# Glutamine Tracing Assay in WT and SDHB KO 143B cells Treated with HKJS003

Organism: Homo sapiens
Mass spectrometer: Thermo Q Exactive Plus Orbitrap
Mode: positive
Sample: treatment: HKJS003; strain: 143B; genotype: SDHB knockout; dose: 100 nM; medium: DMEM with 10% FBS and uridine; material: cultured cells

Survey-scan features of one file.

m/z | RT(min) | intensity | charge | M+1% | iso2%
94.046 | 6.94 | 6.0e4 | - | - | -
322.187 | 6.94 | 5.0e4 | - | - | -
186.149 | 6.94 | 4.8e4 | - | - | -
306.160 | 6.94 | 4.5e4 | - | - | -
243.134 | 6.94 | 3.0e4 | - | - | -
75.100 | 6.96 | 5.7e5 | - | - | -
140.126 | 6.96 | 2.8e5 | - | - | -
143.082 | 6.96 | 1.3e5 | - | - | -
286.104 | 6.96 | 1.3e5 | - | - | -
74.095 | 6.96 | 1.0e5 | - | - | -
167.093 | 6.96 | 6.2e4 | - | - | -
124.076 | 6.96 | 6.1e4 | - | - | -
241.180 | 6.96 | 5.6e4 | - | - | -
252.095 | 6.96 | 5.5e4 | - | - | -
107.967 | 6.96 | 5.5e4 | - | - | -
109.102 | 6.96 | 5.1e4 | - | - | -
139.988 | 6.96 | 4.7e4 | - | - | -
220.925 | 6.96 | 4.6e4 | - | - | -
160.153 | 6.96 | 4.4e4 | - | - | -
388.254 | 6.96 | 4.3e4 | - | - | -
133.032 | 6.96 | 3.2e4 | - | - | -
96.081 | 6.99 | 5.7e5 | - | - | -
122.081 | 6.99 | 5.1e5 | - | - | -
146.081 | 6.99 | 3.0e5 | - | - | -
139.018 | 6.99 | 1.3e5 | - | - | -
139.087 | 6.99 | 7.0e4 | - | - | -
117.139 | 6.99 | 5.9e4 | - | - | -
115.051 | 6.99 | 5.9e4 | - | - | -
230.114 | 6.99 | 5.6e4 | - | - | -
300.202 | 6.99 | 4.5e4 | - | - | -
82.014 | 6.99 | 3.6e4 | - | - | -
132.166 | 6.99 | 3.4e4 | - | - | -
289.206 | 6.99 | 3.4e4 | - | - | -
91.055 | 7.01 | 5.7e5 | - | - | -
82.066 | 7.01 | 8.3e4 | - | - | -
343.234 | 7.01 | 6.8e4 | - | - | -
118.091 | 7.01 | 6.8e4 | - | - | -
285.070 | 7.01 | 6.4e4 | - | - | -
133.061 | 7.01 | 6.1e4 | - | - | -
225.124 | 7.01 | 5.8e4 | - | - | -
224.059 | 7.01 | 5.8e4 | - | - | -
284.036 | 7.01 | 5.7e4 | - | - | -
220.133 | 7.01 | 3.7e4 | - | - | -
128.954 | 7.03 | 4.2e5 | - | - | -
229.155 | 7.03 | 3.4e5 | - | - | -
248.027 | 7.03 | 2.1e5 | - | - | -
157.989 | 7.03 | 1.9e5 | - | - | -
110.060 | 7.03 | 1.7e5 | - | - | -
98.072 | 7.03 | 1.2e5 | - | - | -
166.065 | 7.03 | 7.3e4 | - | - | -
172.034 | 7.03 | 7.0e4 | - | - | -
264.001 | 7.03 | 6.4e4 | - | - | -
170.081 | 7.03 | 4.9e4 | - | - | -
198.017 | 7.03 | 4.8e4 | - | - | -
164.067 | 7.06 | 4.1e5 | - | - | -
174.128 | 7.06 | 1.4e5 | - | - | -
125.038 | 7.06 | 1.2e5 | - | - | -
141.051 | 7.06 | 6.0e4 | - | - | -
140.120 | 7.06 | 4.4e4 | - | - | -
339.264 | 7.06 | 4.2e4 | - | - | -
213.149 | 7.06 | 3.8e4 | - | - | -
156.991 | 7.08 | 2.3e5 | - | - | -
118.082 | 7.08 | 6.9e4 | - | - | -
168.946 | 7.08 | 4.3e4 | - | - | -
131.156 | 7.08 | 3.6e4 | - | - | -
158.986 | 7.11 | 9.7e4 | - | - | -
151.035 | 7.11 | 5.3e4 | - | - | -
122.007 | 7.11 | 4.9e4 | - | - | -
393.297 | 7.11 | 3.6e4 | - | - | -
144.928 | 7.13 | 2.2e5 | - | - | -
146.093 | 7.13 | 1.3e5 | - | - | -
350.102 | 7.13 | 7.7e4 | - | - | -
355.118 | 7.13 | 7.5e4 | - | - | -
276.144 | 7.13 | 5.7e4 | - | - | -
165.068 | 7.13 | 5.6e4 | - | - | -
212.033 | 7.13 | 4.4e4 | - | - | -
158.165 | 7.15 | 8.6e4 | - | - | -
181.009 | 7.15 | 8.1e4 | - | - | -
177.001 | 7.15 | 5.2e4 | - | - | -
356.115 | 7.15 | 3.3e4 | - | - | -
163.110 | 7.18 | 1.4e5 | - | - | -
165.051 | 7.18 | 1.2e5 | - | - | -
124.041 | 7.18 | 1.0e5 | - | - | -
371.113 | 7.18 | 9.8e4 | - | - | -
366.116 | 7.18 | 8.0e4 | - | - | -
177.051 | 7.18 | 7.0e4 | - | - | -
164.930 | 7.18 | 5.4e4 | - | - | -
255.196 | 7.18 | 4.0e4 | - | - | -
263.133 | 7.18 | 3.8e4 | - | - | -
186.168 | 7.18 | 3.7e4 | - | - | -
218.028 | 7.18 | 3.7e4 | - | - | -
150.128 | 7.18 | 3.6e4 | - | - | -
361.198 | 7.18 | 3.4e4 | - | - | -
417.210 | 7.18 | 3.2e4 | - | - | -
182.165 | 7.20 | 6.0e5 | - | - | -
344.134 | 7.20 | 1.5e5 | - | - | -
105.045 | 7.20 | 8.4e4 | - | - | -
277.117 | 7.20 | 7.0e4 | - | - | -
103.039 | 7.20 | 6.1e4 | - | - | -
560.471 | 7.20 | 5.4e4 | - | - | -
124.044 | 7.20 | 5.1e4 | - | - | -
344.228 | 7.20 | 4.5e4 | - | - | -
204.056 | 7.20 | 4.1e4 | - | - | -
81.071 | 7.20 | 3.8e4 | - | - | -
192.138 | 7.20 | 3.4e4 | - | - | -
102.092 | 7.23 | 2.7e5 | - | - | -
134.081 | 7.23 | 1.1e5 | - | - | -
416.373 | 7.23 | 9.9e4 | - | - | -
291.146 | 7.23 | 6.3e4 | - | - | -
145.170 | 7.23 | 5.7e4 | - | - | -
130.154 | 7.23 | 4.8e4 | - | - | -
87.045 | 7.23 | 4.2e4 | - | - | -
202.108 | 7.23 | 3.6e4 | - | - | -
136.112 | 7.23 | 3.3e4 | - | - | -
150.055 | 7.23 | 3.2e4 | - | - | -
131.165 | 7.23 | 3.0e4 | - | - | -
115.125 | 7.23 | 2.8e4 | - | - | -
178.109 | 7.25 | 1.9e5 | - | - | -
256.119 | 7.25 | 1.3e5 | - | - | -
82.945 | 7.25 | 9.8e4 | - | - | -
292.036 | 7.25 | 9.3e4 | - | - | -
219.027 | 7.25 | 7.0e4 | - | - | -
162.091 | 7.25 | 4.4e4 | - | - | -
74.102 | 7.25 | 4.2e4 | - | - | -
215.984 | 7.25 | 3.8e4 | - | - | -
80.948 | 7.27 | 2.6e5 | - | - | -
179.106 | 7.27 | 1.8e5 | - | - | -
482.406 | 7.27 | 1.7e5 | - | - | -
394.353 | 7.27 | 1.5e5 | - | - | -
570.458 | 7.27 | 1.4e5 | - | - | -
313.322 | 7.27 | 1.1e5 | - | - | -
284.197 | 7.27 | 1.1e5 | - | - | -
399.250 | 7.27 | 9.6e4 | - | - | -
614.484 | 7.27 | 9.4e4 | - | - | -
428.276 | 7.27 | 9.1e4 | - | - | -
393.206 | 7.27 | 8.4e4 | - | - | -
531.409 | 7.27 | 7.6e4 | - | - | -
333.300 | 7.27 | 7.6e4 | - | - | -
174.089 | 7.27 | 7.3e4 | - | - | -
264.085 | 7.27 | 7.0e4 | - | - | -
658.510 | 7.27 | 6.7e4 | - | - | -
121.975 | 7.27 | 5.3e4 | - | - | -
219.072 | 7.27 | 5.0e4 | - | - | -
475.321 | 7.27 | 4.9e4 | - | - | -
294.033 | 7.27 | 4.2e4 | - | - | -
337.144 | 7.27 | 4.0e4 | - | - | -
202.082 | 7.27 | 4.0e4 | - | - | -
130.163 | 7.27 | 3.8e4 | - | - | -
138.907 | 7.27 | 3.7e4 | - | - | -
336.311 | 7.27 | 3.5e4 | - | - | -
263.081 | 7.27 | 3.5e4 | - | - | -
367.119 | 7.27 | 2.9e4 | - | - | -
197.090 | 7.30 | 5.1e5 | - | - | -
70.066 | 7.30 | 4.2e5 | - | - | -
242.103 | 7.30 | 2.5e5 | - | - | -
251.140 | 7.30 | 1.9e5 | - | - | -
112.076 | 7.30 | 1.4e5 | - | - | -
129.066 | 7.30 | 1.0e5 | - | - | -
280.043 | 7.30 | 6.1e4 | - | - | -
213.064 | 7.30 | 5.7e4 | - | - | -
760.585 | 7.30 | 4.3e4 | - | - | -
152.107 | 7.30 | 4.2e4 | - | - | -
91.095 | 7.30 | 4.1e4 | - | - | -
178.036 | 7.30 | 4.0e4 | - | - | -
385.129 | 7.32 | 2.0e5 | - | - | -
74.099 | 7.32 | 1.0e5 | - | - | -
244.129 | 7.32 | 7.9e4 | - | - | -
256.157 | 7.32 | 6.7e4 | - | - | -
267.976 | 7.32 | 5.2e4 | - | - | -
145.097 | 7.32 | 4.6e4 | - | - | -
168.139 | 7.32 | 4.3e4 | - | - | -
391.102 | 7.32 | 3.6e4 | - | - | -
127.123 | 7.32 | 3.4e4 | - | - | -
167.016 | 7.32 | 3.3e4 | - | - | -
167.107 | 7.32 | 3.3e4 | - | - | -
96.081 | 7.35 | 5.6e5 | - | - | -
210.017 | 7.35 | 5.2e5 | - | - | -
274.187 | 7.35 | 3.7e5 | 1 | 13 | -
74.024 | 7.35 | 2.0e5 | - | - | -
204.009 | 7.35 | 1.4e5 | - | - | -
257.154 | 7.35 | 1.2e5 | - | - | -
225.991 | 7.35 | 1.2e5 | - | - | -
213.124 | 7.35 | 1.0e5 | - | - | -
156.102 | 7.35 | 8.6e4 | - | - | -
414.178 | 7.35 | 7.0e4 | - | - | -
96.922 | 7.35 | 5.7e4 | - | - | -
145.050 | 7.35 | 4.0e4 | - | - | -
171.138 | 7.35 | 3.7e4 | - | - | -
368.425 | 7.35 | 3.6e4 | - | - | -
190.050 | 7.35 | 3.3e4 | - | - | -
198.089 | 7.37 | 4.8e5 | - | - | -
147.022 | 7.37 | 1.9e5 | - | - | -
75.027 | 7.37 | 1.0e5 | - | - | -
252.145 | 7.37 | 8.1e4 | - | - | -
243.109 | 7.37 | 5.6e4 | - | - | -
172.170 | 7.37 | 5.3e4 | - | - | -
220.064 | 7.37 | 4.7e4 | - | - | -
532.440 | 7.37 | 4.6e4 | - | - | -
250.109 | 7.37 | 3.7e4 | - | - | -
127.039 | 7.37 | 3.5e4 | - | - | -
